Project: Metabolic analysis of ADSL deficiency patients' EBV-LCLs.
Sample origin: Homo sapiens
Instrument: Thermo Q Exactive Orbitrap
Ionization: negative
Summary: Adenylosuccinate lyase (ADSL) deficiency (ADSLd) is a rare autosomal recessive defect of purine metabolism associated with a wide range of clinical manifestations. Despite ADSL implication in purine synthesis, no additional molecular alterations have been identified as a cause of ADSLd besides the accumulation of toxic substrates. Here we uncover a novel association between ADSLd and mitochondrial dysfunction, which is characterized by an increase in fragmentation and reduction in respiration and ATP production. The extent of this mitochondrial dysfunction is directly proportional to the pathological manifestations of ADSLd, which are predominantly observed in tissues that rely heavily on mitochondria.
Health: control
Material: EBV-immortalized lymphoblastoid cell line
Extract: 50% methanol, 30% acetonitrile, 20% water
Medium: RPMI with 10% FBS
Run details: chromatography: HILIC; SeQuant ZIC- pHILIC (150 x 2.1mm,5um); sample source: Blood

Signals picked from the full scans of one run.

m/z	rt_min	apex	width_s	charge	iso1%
176.044	9.76	1.6e5	24	-	-
340.078	9.76	8.2e4	11	-	-
155.947	9.76	7.3e4	34	-	-
95.980	9.79	5.9e5	39	-	-
197.022	9.79	2.6e5	14	-	-
328.028	9.79	1.2e5	23	-	-
241.012	9.79	1.2e5	14	-	-
226.049	9.79	1.1e5	14	-	-
128.072	9.79	7.3e4	36	-	-
134.973	9.79	5.9e4	26	-	-
152.996	9.79	5.9e4	10	-	-
192.989	9.81	1.9e5	18	-	-
348.097	9.81	7.6e4	11	-	-
220.083	9.81	7.0e4	48	-	-
230.020	9.81	6.8e4	13	-	-
155.059	9.81	6.1e4	24	-	-
572.081	9.83	6.5e5	13	1	18
256.096	9.83	2.9e5	14	-	-
285.537	9.83	1.3e5	9	-	-
302.101	9.83	1.1e5	15	-	-
444.200	9.83	6.0e4	28	-	-
159.066	9.85	2.4e5	70	-	-
285.064	9.85	9.5e4	13	-	-
266.741	9.85	6.4e4	35	-	-
125.900	9.87	3.3e5	31	-	-
207.830	9.87	7.6e4	106	-	-
288.077	9.87	6.3e4	14	-	-
281.978	9.89	6.4e5	14	-	-
148.005	9.89	2.0e5	13	-	-
319.942	9.89	1.0e5	13	-	-
191.995	9.89	9.0e4	13	-	-
283.974	9.89	7.9e4	10	-	-
231.987	9.89	6.4e4	11	-	-
329.103	9.89	6.2e4	13	-	-
76.970	9.91	3.8e5	9	-	-
239.014	9.91	1.9e5	9	-	-
242.104	9.91	1.3e5	96	-	-
359.956	9.91	1.2e5	13	-	-
334.897	9.91	9.8e4	25	-	-
117.929	9.91	6.5e4	47	-	-
136.040	9.91	6.2e4	24	-	-
110.008	9.91	6.0e4	11	-	-
84.991	9.91	6.0e4	126	-	-
228.932	9.93	2.9e5	36	-	-
187.061	9.93	1.7e5	109	-	-
253.970	9.93	1.7e5	13	-	-
249.109	9.93	1.3e5	16	-	-
146.966	9.93	1.1e5	38	-	-
199.007	9.93	1.1e5	43	-	-
140.978	9.93	1.1e5	32	-	-
272.884	9.93	1.0e5	34	-	-
282.977	9.93	7.4e4	13	-	-
359.934	9.93	7.2e4	13	-	-
234.922	9.93	6.9e4	13	-	-
259.083	9.93	6.4e4	47	-	-
486.221	9.93	5.8e4	20	-	-
142.917	9.95	1.4e5	48	-	-
195.906	9.95	1.4e5	34	-	-
137.036	9.95	9.8e4	52	-	-
114.936	9.95	7.1e4	8	-	-
222.915	9.95	6.4e4	29	-	-
312.012	9.95	5.9e4	33	-	-
171.031	9.95	5.8e4	72	-	-
232.925	9.97	5.5e5	33	-	-
156.943	9.97	1.3e5	43	-	-
233.925	9.97	8.8e4	34	-	-
94.993	9.97	8.4e4	24	-	-
203.093	9.97	6.7e4	41	-	-
400.868	9.97	6.0e4	20	-	-
193.035	10.00	3.8e5	21	-	-
78.919	10.00	2.3e5	24	-	-
254.882	10.00	1.5e5	29	-	-
252.884	10.00	1.2e5	29	-	-
127.051	10.02	4.0e5	4	-	-
76.970	10.02	3.6e5	5	-	-
96.985	10.02	1.1e5	180	-	-
276.064	10.04	1.4e5	8	-	-
313.001	10.04	1.4e5	6	-	-
378.973	10.04	8.7e4	6	-	-
302.073	10.04	6.8e4	14	-	-
168.043	10.06	7.6e5	15	-	-
116.929	10.06	6.5e5	47	-	-
273.008	10.06	2.5e5	8	-	-
230.040	10.06	2.3e5	30	-	-
93.019	10.06	9.7e4	34	-	-
397.005	10.06	9.3e4	5	-	-
251.026	10.06	7.2e4	8	-	-
322.114	10.08	1.3e5	9	-	-
140.035	10.08	8.3e4	80	-	-
97.030	10.08	7.3e4	53	-	-
397.070	10.08	7.1e4	6	-	-
298.047	10.08	6.2e4	25	-	-
219.140	10.08	5.8e4	8	-	-
207.036	10.10	4.9e5	26	-	-
357.078	10.10	2.4e5	6	-	-
503.147	10.10	1.8e5	8	-	-
366.152	10.10	9.8e4	10	-	-
334.106	10.10	9.2e4	6	-	-
325.126	10.10	8.4e4	8	-	-
167.071	10.10	6.5e4	25	-	-
96.970	10.12	7.5e5	5	-	-
335.095	10.12	4.6e5	13	1	18
219.187	10.12	1.1e5	16	-	-
201.041	10.12	6.3e4	30	-	-
300.132	10.12	6.3e4	14	-	-
809.124	10.12	6.0e4	6	-	-
134.961	10.12	6.0e4	45	-	-
145.076	10.14	3.0e5	14	-	-
524.201	10.14	1.4e5	11	-	-
433.072	10.14	8.7e4	6	-	-
169.066	10.14	8.7e4	150	-	-
331.072	10.14	8.5e4	33	-	-
385.147	10.16	7.9e5	14	1	16
76.970	10.16	3.6e5	19	-	-
145.082	10.16	2.8e5	10	-	-
643.199	10.16	9.5e4	10	-	-
145.027	10.16	8.3e4	15	-	-
128.049	10.16	7.2e4	11	-	-
114.020	10.18	9.3e5	6	-	-
132.050	10.18	6.5e5	6	-	-
649.216	10.18	5.6e5	13	-	-
403.556	10.18	3.3e5	14	2	37
201.019	10.18	3.2e5	16	-	-
115.921	10.18	2.3e5	9	-	-
482.168	10.18	2.2e5	14	-	-
109.041	10.18	2.1e5	15	-	-
808.121	10.18	1.9e5	15	-	-
817.268	10.18	1.7e5	11	-	-
244.987	10.18	1.3e5	5	-	-
143.916	10.18	1.2e5	15	-	-
199.098	10.18	1.0e5	49	-	-
185.118	10.18	1.0e5	21	-	-
383.194	10.18	7.8e4	10	-	-
211.061	10.18	7.4e4	4	-	-
213.050	10.18	7.0e4	14	-	-
125.036	10.21	7.4e5	14	-	-
229.044	10.21	6.7e5	16	1	6
107.025	10.21	3.8e5	12	-	-
239.077	10.21	2.0e5	16	-	-
475.147	10.21	1.6e5	9	-	-
243.039	10.21	1.2e5	11	-	-
148.033	10.21	9.4e4	9	-	-
127.054	10.21	7.7e4	9	-	-
125.900	10.23	4.2e5	16	-	-
107.934	10.23	2.7e5	108	-	-
82.030	10.23	1.6e5	25	-	-
329.078	10.23	1.0e5	12	-	-
185.042	10.23	8.4e4	9	-	-
129.092	10.25	6.5e5	29	-	-
356.150	10.25	4.9e5	14	-	-
183.018	10.25	1.6e5	9	-	-
650.219	10.25	1.4e5	13	-	-
265.021	10.25	1.4e5	19	-	-
101.072	10.27	5.3e5	15	-	-
145.012	10.27	2.3e5	8	-	-
145.109	10.27	2.3e5	6	-	-
97.041	10.27	2.2e5	34	-	-
803.252	10.27	1.4e5	8	-	-
329.087	10.27	1.2e5	15	-	-
131.061	10.27	1.1e5	11	-	-
191.020	10.27	1.0e5	15	-	-
131.053	10.27	9.4e4	14	-	-
145.045	10.29	6.7e5	11	-	-
467.149	10.29	5.2e5	14	1	20
96.009	10.29	4.6e5	16	-	-
635.201	10.29	2.8e5	13	1	31
145.085	10.29	1.9e5	14	-	-
621.185	10.29	1.4e5	9	-	-
127.047	10.29	9.1e4	11	-	-
111.020	10.31	6.1e5	11	-	-
125.900	10.31	4.1e5	8	-	-
95.025	10.31	3.2e5	16	-	-
132.043	10.31	3.1e5	14	-	-
263.100	10.31	1.5e5	9	-	-
145.112	10.31	1.4e5	8	-	-
187.004	10.31	9.5e4	11	-	-
153.028	10.33	9.2e5	15	-	-
98.025	10.33	7.1e5	29	-	-
453.133	10.33	1.6e5	8	-	-
342.134	10.33	1.1e5	11	-	-
207.103	10.33	9.8e4	26	-	-
114.936	10.33	8.2e4	14	-	-
137.024	10.33	7.6e4	94	-	-
190.016	10.33	6.5e4	11	-	-
789.237	10.33	6.0e4	8	-	-
487.179	10.35	2.8e5	13	1	17
371.131	10.35	1.1e5	15	-	-
181.014	10.35	1.1e5	15	-	-
112.052	10.35	9.6e4	16	-	-
214.049	10.35	9.1e4	5	-	-
152.072	10.35	8.0e4	24	-	-
489.131	10.35	7.9e4	6	-	-
94.993	10.35	7.7e4	9	-	-
126.056	10.35	6.7e4	225	-	-
167.071	10.35	6.1e4	20	-	-
208.098	10.35	5.9e4	14	-	-
285.082	10.37	6.1e5	9	1	10
125.900	10.37	3.3e5	13	-	-
321.080	10.37	1.9e5	9	-	-
215.029	10.37	1.4e5	14	-	-
